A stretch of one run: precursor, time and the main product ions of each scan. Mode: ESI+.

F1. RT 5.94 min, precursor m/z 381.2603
381.258:100 379.257:9 320.225:4 283.220:4 240.274:4 234.151:4 205.105:4 185.089:4 177.081:4 149.130:5 119.085:4 119.040:4 114.068:4 100.076:4

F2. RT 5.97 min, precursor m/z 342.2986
328.078:18 327.078:100 325.264:3 324.285:9 277.216:4 251.045:16 233.036:31 229.099:3 228.088:6 171.079:4 153.070:12 152.061:7 109.100:4 95.084:5

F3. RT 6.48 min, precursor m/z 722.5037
722.508:3 371.295:6 319.220:6 292.232:4 291.229:17 247.204:16 185.074:5 184.072:100 177.110:6 165.089:3 147.079:3 133.084:9

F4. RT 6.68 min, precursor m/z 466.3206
412.285:37 369.352:17 368.348:100 338.250:12 337.252:27 328.314:18 319.244:22 312.328:24 312.304:16 311.292:73 295.313:22 294.316:70 227.145:15 213.163:11

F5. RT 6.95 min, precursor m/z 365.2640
365.265:100 363.352:10 363.248:14 345.328:4 335.264:7 320.247:4 319.141:9 264.267:4 184.070:16 170.089:4 157.107:4 135.079:6 124.047:4 105.068:7

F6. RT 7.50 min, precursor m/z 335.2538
335.253:100 333.329:10 333.283:7 333.228:6 331.221:9 207.178:6 149.017:10 133.097:6 133.069:7 131.117:5 119.105:5 109.098:9 105.064:6 95.083:8

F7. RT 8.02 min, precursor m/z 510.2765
453.216:8 452.217:44 451.222:37 450.219:100 380.135:4 379.133:5 247.188:13 246.184:69 205.041:8 179.042:5 177.046:14 176.105:10 175.097:11 142.074:5

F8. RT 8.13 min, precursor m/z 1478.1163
762.592:11 761.587:47 760.584:100 734.567:7 184.072:36

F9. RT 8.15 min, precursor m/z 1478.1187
762.592:11 761.587:47 760.583:100 756.547:3 734.571:6 184.072:43

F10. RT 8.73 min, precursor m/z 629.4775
629.477:100 627.575:20 627.467:11 627.422:6 626.578:6 626.437:5 451.219:5 450.215:8 350.243:23 349.233:93 262.183:6 249.139:15 209.114:42 147.111:5

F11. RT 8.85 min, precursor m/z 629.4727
629.474:100 627.588:2 627.519:3 627.464:6 626.567:3 626.478:3 350.236:9 349.231:56 347.222:4 331.220:3 303.208:2 277.206:3 235.122:4 209.114:11

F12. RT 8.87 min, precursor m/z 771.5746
768.544:4 761.581:6 760.585:12 724.492:5 723.494:8 630.551:5 629.546:11 628.534:4 627.533:4 599.500:7 185.074:7 184.071:100 164.002:3 146.980:13

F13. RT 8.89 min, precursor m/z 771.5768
769.560:4 768.546:4 761.589:6 760.579:10 724.494:4 723.495:5 630.550:6 629.549:13 627.532:4 599.499:5 185.075:6 184.072:100 164.006:4 146.980:11

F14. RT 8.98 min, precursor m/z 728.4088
725.553:5 666.482:8 543.491:5 542.492:12 453.218:8 452.215:29 451.223:32 450.218:100 339.278:6 246.182:8 231.176:5 185.075:4 184.072:91 146.980:10

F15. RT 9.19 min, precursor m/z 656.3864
654.556:4 654.489:4 453.223:6 452.217:25 451.222:28 450.217:100 373.233:6 246.180:11 176.106:4

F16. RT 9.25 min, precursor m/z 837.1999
837.200:24 774.512:5 373.072:3 356.071:4 355.068:7 300.055:4 285.007:6 239.099:3 186.076:5 185.076:7 184.073:100 146.980:7

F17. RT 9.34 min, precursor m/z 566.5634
566.564:100 564.553:14 564.433:1 564.364:1 564.283:1 563.430:1 452.434:1 282.271:1 279.154:1 255.281:1 135.116:1

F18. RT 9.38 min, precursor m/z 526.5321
526.533:100 524.609:2 524.512:14 523.596:3 523.513:1 523.416:2 510.465:1 284.294:1 283.262:2 265.256:1 264.267:1 250.248:2 242.249:1 203.110:1

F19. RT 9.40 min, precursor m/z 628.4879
626.586:4 626.504:7 562.501:7 561.503:34 560.499:100 349.224:5

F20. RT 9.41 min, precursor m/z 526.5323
526.532:100 524.606:2 524.517:12 524.395:2 524.328:1 523.603:6 523.499:2 523.441:1 523.372:1 296.321:1 271.326:1 268.236:1 265.257:2 264.250:1

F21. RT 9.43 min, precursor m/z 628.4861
628.485:4 626.566:5 626.493:6 626.427:4 562.507:11 561.502:37 560.499:100 349.230:3

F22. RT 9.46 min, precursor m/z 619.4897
619.491:26 617.494:13 616.515:14 616.493:13 561.500:7 560.502:10 540.004:19 477.971:6 416.343:6 393.968:6 364.257:25 363.248:100 263.156:32 209.110:10

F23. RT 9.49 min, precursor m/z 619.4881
619.487:42 617.496:21 616.496:32 560.507:5 558.012:6 540.003:15 477.988:6 364.253:20 363.246:100 334.244:9 333.235:10 263.162:18 210.113:6 209.114:76

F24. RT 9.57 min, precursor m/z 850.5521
848.634:7 784.556:15 783.567:41 782.562:100 725.487:7 724.498:23 723.492:58 601.491:7 600.501:25 599.498:55 578.522:10 577.510:22 164.988:8 146.979:75

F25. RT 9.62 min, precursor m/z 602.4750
602.481:16 600.533:100 600.432:15 599.475:17 599.446:15 588.488:21 584.467:17 576.505:18 558.487:19 557.473:37 556.473:65 400.356:13 306.205:12 264.265:35

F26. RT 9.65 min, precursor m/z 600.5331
600.534:100 598.579:12 598.526:10 598.485:14 597.531:8 585.471:4 584.461:6 557.469:8 556.471:33 418.357:5 345.211:4 333.234:4 306.206:4 135.118:4

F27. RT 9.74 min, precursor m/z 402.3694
402.369:100 400.348:2 400.291:3 386.366:6 385.373:3 384.361:12 346.324:2 346.295:2 344.256:2 312.298:3 311.294:5 204.129:2 191.129:2 134.084:2

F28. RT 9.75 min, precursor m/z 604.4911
604.490:49 602.538:20 601.528:22 601.475:13 586.488:15 576.493:14 575.479:30 574.483:100 542.459:15 320.223:17 293.183:13 264.266:46 237.113:12 226.182:13

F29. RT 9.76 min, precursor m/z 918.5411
916.731:8 916.689:6 784.583:11 784.524:8 783.573:33 782.570:100 725.508:6 724.478:18 723.484:37 600.498:11 599.488:27 578.511:5 577.525:9 146.982:55

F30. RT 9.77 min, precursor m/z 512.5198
512.515:100 510.509:6 510.429:2 510.273:10 510.148:2 509.437:4 509.380:2 358.260:1 283.267:1 269.194:1 253.279:2

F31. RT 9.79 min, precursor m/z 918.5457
916.666:6 784.569:13 783.571:40 782.572:100 780.556:7 724.490:14 723.498:41 601.496:6 600.503:16 599.498:35 578.523:6 577.518:12 467.243:9 146.980:72

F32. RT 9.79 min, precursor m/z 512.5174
512.514:100 510.489:6 510.424:1 510.272:6 510.175:2 509.446:2 509.385:2 482.412:2 376.124:1 372.381:1 356.965:1 256.266:1 172.124:1 144.056:1

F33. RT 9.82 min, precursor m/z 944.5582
941.731:7 810.596:19 809.588:47 808.589:100 750.516:12 749.518:39 626.523:21 625.510:52 625.415:7 603.522:13 603.455:7 226.950:24 158.946:9 146.979:54

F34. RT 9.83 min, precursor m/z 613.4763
613.477:100 611.532:6 357.064:8 356.067:11 355.064:18 331.221:21 303.021:9 300.060:8 299.054:16 286.007:9 285.008:13 240.094:7 239.090:15 167.051:9

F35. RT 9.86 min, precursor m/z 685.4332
685.433:100

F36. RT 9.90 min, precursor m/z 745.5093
743.585:13 742.566:6 725.567:5 687.415:3 686.435:8 685.432:26 685.387:12 663.458:3 607.367:4 603.528:4 185.076:7 184.072:100 183.996:4 167.978:5

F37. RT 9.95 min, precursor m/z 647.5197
647.523:43 645.609:7 645.555:10 645.502:9 644.532:13 589.545:12 588.530:46 365.256:7 364.249:15 363.249:100 264.260:11 263.159:18 210.123:6 209.114:72

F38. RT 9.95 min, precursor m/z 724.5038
687.443:5 686.438:36 685.432:100 590.530:4 589.527:14 588.531:47

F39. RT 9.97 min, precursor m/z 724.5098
687.424:5 686.437:36 685.432:100 685.269:3 590.530:6 589.534:23 588.530:53

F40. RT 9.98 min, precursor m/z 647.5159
647.518:73 645.615:10 645.515:16 644.561:16 644.518:17 615.552:7 590.541:8 589.537:24 588.531:57 364.247:20 363.249:100 331.213:18 264.271:14 209.113:76

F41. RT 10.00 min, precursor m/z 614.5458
614.537:100 612.547:7 612.453:3 611.588:6 611.430:3 585.505:3 581.550:4 334.255:4 333.235:53 332.214:4 331.226:9 265.264:3 264.264:8 246.072:5

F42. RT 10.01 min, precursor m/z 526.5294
526.530:100 524.518:10 524.460:3 523.489:2 401.348:1 271.106:2 117.067:1 107.083:2

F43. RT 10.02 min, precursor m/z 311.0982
311.098:22 280.075:17 279.072:100 264.046:10 259.062:4 239.059:4

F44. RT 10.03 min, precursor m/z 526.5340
526.533:100 524.523:14 524.435:4 523.590:2 425.300:2 358.318:2 244.211:3 161.130:2

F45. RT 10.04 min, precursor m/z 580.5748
580.576:100 578.562:4 578.483:3 578.437:2 577.477:3 577.435:2 510.287:5 510.246:2 324.317:3 313.237:2 301.119:2 243.204:2 211.095:16 161.129:2

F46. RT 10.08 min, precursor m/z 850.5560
848.667:15 784.567:13 783.567:47 783.473:9 782.561:100 724.494:25 723.486:60 600.495:32 599.498:54 599.426:9 578.529:9 577.518:28 169.074:13 146.979:97

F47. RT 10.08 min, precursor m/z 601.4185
601.413:18 599.583:6 599.552:4 599.507:5 598.591:11 369.348:11 235.092:4 234.080:7 233.074:100 161.130:5 149.130:4 147.115:5 109.099:4

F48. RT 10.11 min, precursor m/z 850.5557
848.656:9 784.569:14 783.569:52 782.568:100 725.495:6 724.497:19 723.493:56 600.503:13 599.502:35 578.522:9 577.517:25 216.922:7 169.072:11 146.980:70

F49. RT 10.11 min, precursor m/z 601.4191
601.420:18 599.630:5 599.588:9 599.555:9 599.491:4 598.582:11 598.507:6 369.343:7 235.091:15 235.046:4 234.078:6 233.075:100 215.180:4 161.131:9

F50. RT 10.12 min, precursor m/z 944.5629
942.693:8 941.673:8 810.570:11 809.590:60 808.586:100 751.523:7 750.517:20 749.512:40 626.514:21 625.499:37 604.510:13 603.540:11 226.946:9 146.977:58

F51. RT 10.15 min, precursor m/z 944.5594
810.584:12 810.512:8 809.592:53 808.581:100 782.533:7 750.512:15 749.523:24 626.518:14 626.445:7 625.510:39 603.524:16 226.950:22 158.955:7 146.980:48

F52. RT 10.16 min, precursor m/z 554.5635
554.564:100 552.634:1 552.542:13 552.445:1 494.282:1 369.350:1 215.182:1 189.167:1 161.131:1

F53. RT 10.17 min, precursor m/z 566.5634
566.563:100 564.550:12 564.448:1 551.536:1 550.552:4 324.253:1 285.296:2 284.294:8 282.276:2 266.281:4 265.272:3 264.268:13 264.214:2 252.264:1

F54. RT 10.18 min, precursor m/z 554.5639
554.563:100 552.550:16 226.945:1 147.116:1

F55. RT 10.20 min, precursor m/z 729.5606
729.560:100 727.605:5 727.504:5 726.596:4 726.539:5 687.455:5 686.436:17 686.370:4 685.438:29 685.376:6 591.557:11 590.544:25 339.285:5 184.074:28

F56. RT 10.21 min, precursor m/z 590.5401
590.545:100 588.532:47 587.527:6 572.491:11 561.505:15 560.501:30 310.241:4 309.225:5 282.272:5 277.212:6 265.267:5 264.268:31 252.273:3 225.116:5

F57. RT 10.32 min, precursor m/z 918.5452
854.655:5 784.581:15 784.509:7 783.567:44 782.568:100 724.502:15 723.494:35 723.414:8 600.496:13 599.503:33 578.509:6 577.518:15 147.981:5 146.979:60

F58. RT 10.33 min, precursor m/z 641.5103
641.512:100 639.529:6 638.619:3 638.523:6 638.474:2 515.360:2 361.273:2 357.245:1 316.245:1 312.285:3 311.293:15 284.261:5 283.263:13 270.150:1

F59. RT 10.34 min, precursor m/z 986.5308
984.744:13 983.751:10 983.699:10 854.674:10 850.559:12 784.555:18 783.578:70 782.564:100 724.502:19 723.502:47 600.501:10 599.494:20 421.238:9 146.977:28

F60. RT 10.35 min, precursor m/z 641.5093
641.509:100 639.609:3 639.542:4 639.477:1 638.620:2 638.544:4 603.436:2 602.516:1 515.328:1 357.237:1 312.297:7 311.293:6 283.261:11 283.222:2

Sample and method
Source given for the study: animalia
Instrument: maXis
Preparation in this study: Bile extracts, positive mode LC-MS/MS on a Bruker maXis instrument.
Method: positive mode LC-MS/MS, maXis
Material: bile
Data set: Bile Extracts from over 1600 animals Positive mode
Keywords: Bile Acids, Animals, Bile Salts
